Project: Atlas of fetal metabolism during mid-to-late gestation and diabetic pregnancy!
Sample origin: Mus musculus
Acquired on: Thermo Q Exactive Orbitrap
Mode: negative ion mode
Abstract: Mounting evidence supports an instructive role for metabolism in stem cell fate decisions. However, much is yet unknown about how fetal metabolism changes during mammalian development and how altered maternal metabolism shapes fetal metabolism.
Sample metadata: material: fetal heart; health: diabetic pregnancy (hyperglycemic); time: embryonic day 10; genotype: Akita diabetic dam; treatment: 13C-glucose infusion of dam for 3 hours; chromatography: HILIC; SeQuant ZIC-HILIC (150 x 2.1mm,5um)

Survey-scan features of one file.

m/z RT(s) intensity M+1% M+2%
182.0088 781 3.8e4 - -
259.9320 781 1.1e4 - -
182.9874 785 7.2e4 - -
225.0034 785 4.3e4 - -
257.9244 785 3.8e4 - -
254.9118 785 2.1e4 - -
316.9111 785 2.0e4 - -
256.9444 785 1.5e4 - -
338.8944 785 1.5e4 - -
196.9752 789 4.6e4 - -
171.9698 789 1.7e4 - -
320.8953 792 5.7e4 - -
112.9361 792 4.5e4 - -
317.8736 792 2.2e4 - -
398.8720 792 1.6e4 - -
335.9017 792 1.5e4 - -
380.8620 792 1.1e4 - -
209.0085 796 4.8e4 - -
182.9800 796 2.8e4 - -
76.9900 796 1.2e4 - -
298.9131 799 1.2e5 16 10
319.8987 799 1.7e4 - -
221.9354 799 1.6e4 - -
206.0089 799 1.2e4 - -
184.9431 799 1.1e4 - -
123.9452 803 2.7e4 - -
183.0279 807 5.3e4 - -
277.9309 807 2.6e4 - -
337.8979 807 1.7e4 - -
354.8696 807 1.4e4 - -
297.9168 810 3.5e4 - -
150.9369 810 2.0e4 - -
436.8695 810 1.1e4 - -
276.9438 810 1.1e4 - -
152.9700 814 1.4e4 - -
354.9210 814 1.0e4 - -
358.8797 817 2.3e4 - -
132.9831 817 2.3e4 - -
198.9661 817 1.6e4 - -
184.9351 821 2.6e4 - -
187.0965 821 1.2e4 - -
94.9700 821 1.2e4 - -
220.9482 821 1.1e4 - -
225.0034 825 8.2e4 - -
182.9870 825 6.2e4 - -
162.9595 825 1.8e4 - -
266.0378 825 1.1e4 - -
182.9554 828 9.9e4 - -
182.9385 828 8.3e4 - -
241.9938 828 3.8e4 - -
114.9504 828 2.5e4 - -
94.9762 828 1.1e4 - -
182.9899 832 9.9e4 - -
182.8960 832 4.0e4 - -
184.9870 832 3.3e4 - -
290.0165 832 1.5e4 - -
184.9297 832 1.4e4 - -
184.9320 835 3.4e4 - -
218.9712 835 1.6e4 - -
471.9605 835 1.3e4 - -
342.8646 835 1.1e4 - -
260.8734 839 1.7e5 - -
118.9410 839 8.1e4 - -
282.8553 839 6.1e4 - -
268.0709 839 3.1e4 - -
300.8530 839 2.1e4 - -
322.8477 839 1.9e4 - -
378.8428 839 1.9e4 - -
276.8472 839 1.7e4 - -
138.9310 839 1.7e4 - -
278.8711 839 1.6e4 - -
294.8490 839 1.5e4 - -
316.8307 839 1.5e4 - -
280.8601 839 1.4e4 - -
358.8497 839 1.4e4 - -
146.9198 839 1.2e4 - -
252.9987 843 6.4e4 - -
380.8318 843 1.3e4 - -
240.8956 843 1.2e4 - -
253.0861 843 1.2e4 - -
234.9256 843 1.1e4 - -
182.9354 846 1.1e5 - -
380.8196 846 2.0e4 - -
156.9385 846 1.4e4 - -
340.8392 849 1.5e5 - -
158.9242 849 1.3e5 - -
362.8215 849 5.1e4 - -
180.9883 849 4.0e4 - -
358.8374 849 3.2e4 - -
178.9142 849 3.0e4 - -
320.8618 849 2.0e4 - -
182.9421 849 1.8e4 - -
168.9477 849 1.7e4 - -
356.8041 849 1.7e4 - -
284.0483 849 1.5e4 - -
360.8263 849 1.2e4 - -
236.9210 849 1.1e4 - -
406.9018 853 6.6e4 23 -
384.8033 853 1.5e4 - -
95.0039 853 1.1e4 - -
326.1873 853 1.0e4 - -
183.0298 856 6.9e4 - -
186.9034 856 1.9e4 - -
183.0034 860 1.6e4 - -
152.9825 860 1.5e4 - -
183.1016 860 1.2e4 - -
182.8983 863 6.6e4 - -
148.9607 863 3.7e4 - -
188.9536 863 2.8e4 - -
190.9180 863 2.5e4 - -
348.8608 863 1.2e4 - -
75.9933 863 1.1e4 - -
214.9330 867 2.3e4 - -
142.9620 867 2.2e4 - -
388.8533 867 1.6e4 - -
123.9452 867 1.0e4 - -
328.9246 870 1.5e5 16 9
242.9778 870 4.3e4 - -
172.9162 870 3.2e4 - -
256.8902 870 2.8e4 - -
174.9402 870 1.4e4 - -
115.0500 870 1.1e4 - -
134.9598 873 5.6e4 - -
235.9530 873 3.9e4 - -
174.9537 873 3.3e4 - -
305.9939 873 2.0e4 - -
252.9435 873 1.9e4 - -
172.9757 873 1.6e4 - -
240.0219 873 1.5e4 - -
212.9498 873 1.3e4 - -
314.8858 877 8.6e4 - -
78.9577 877 3.1e4 - -
255.9183 877 1.5e4 - -
184.9372 877 1.3e4 - -
154.9711 877 1.2e4 - -
266.0103 877 1.1e4 - -
398.8237 881 8.1e4 - -
250.0363 881 7.9e4 - -
232.9242 881 4.1e4 - -
420.8057 881 2.0e4 - -
209.8923 881 1.6e4 - -
316.8818 881 1.3e4 - -
198.9487 881 1.2e4 - -
90.9700 884 2.6e5 - -
250.9473 884 2.0e5 - -
172.9693 884 1.7e5 - -
74.9925 884 6.7e4 - -
198.9079 884 1.7e4 - -
372.8763 884 1.5e4 - -
156.9420 888 2.7e5 - -
140.9644 888 1.5e5 14 -
280.9038 888 3.5e4 - -
392.8633 888 2.5e4 - -
251.9468 888 2.1e4 - -
370.8520 888 1.2e4 - -
254.9187 891 1.3e5 - -
182.8987 891 6.3e4 - -
154.9461 891 6.0e4 - -
158.9749 891 2.9e4 - -
238.9479 891 1.6e4 - -
235.1208 891 1.3e4 - -
232.9365 891 1.3e4 - -
99.0438 891 1.1e4 - -
154.9586 895 4.4e4 - -
336.8679 895 3.4e4 - -
258.8913 895 2.0e4 - -
240.8892 895 1.4e4 - -
328.8871 895 1.4e4 - -
206.0460 898 9.6e4 - -
182.8960 898 6.1e4 - -
414.8447 898 2.9e4 - -
185.0269 898 2.5e4 - -
184.8923 898 1.9e4 - -
270.8927 898 1.3e4 - -
114.9329 898 1.2e4 - -
411.9576 898 1.2e4 - -
354.8784 901 5.5e4 - -
360.8874 901 2.0e4 - -
410.8351 901 1.3e4 - -
272.0185 905 3.0e4 - -
238.8909 905 2.8e4 - -
224.9472 905 2.4e4 - -
280.8729 905 2.0e4 - -
181.9579 905 1.6e4 - -
315.8851 905 1.5e4 - -
165.9422 908 2.8e4 - -
231.9146 908 2.1e4 - -
420.8507 908 1.1e4 - -
169.1337 908 1.1e4 - -
224.9150 912 7.6e4 - -
376.8600 912 4.6e4 - -
346.8765 912 2.1e4 - -
182.9443 912 1.8e4 - -
220.8865 912 1.7e4 - -
235.9041 912 1.7e4 - -
110.0235 912 1.5e4 - -
280.8820 912 1.5e4 - -
167.9432 912 1.2e4 - -
299.8874 912 1.2e4 - -
346.8444 912 1.2e4 - -
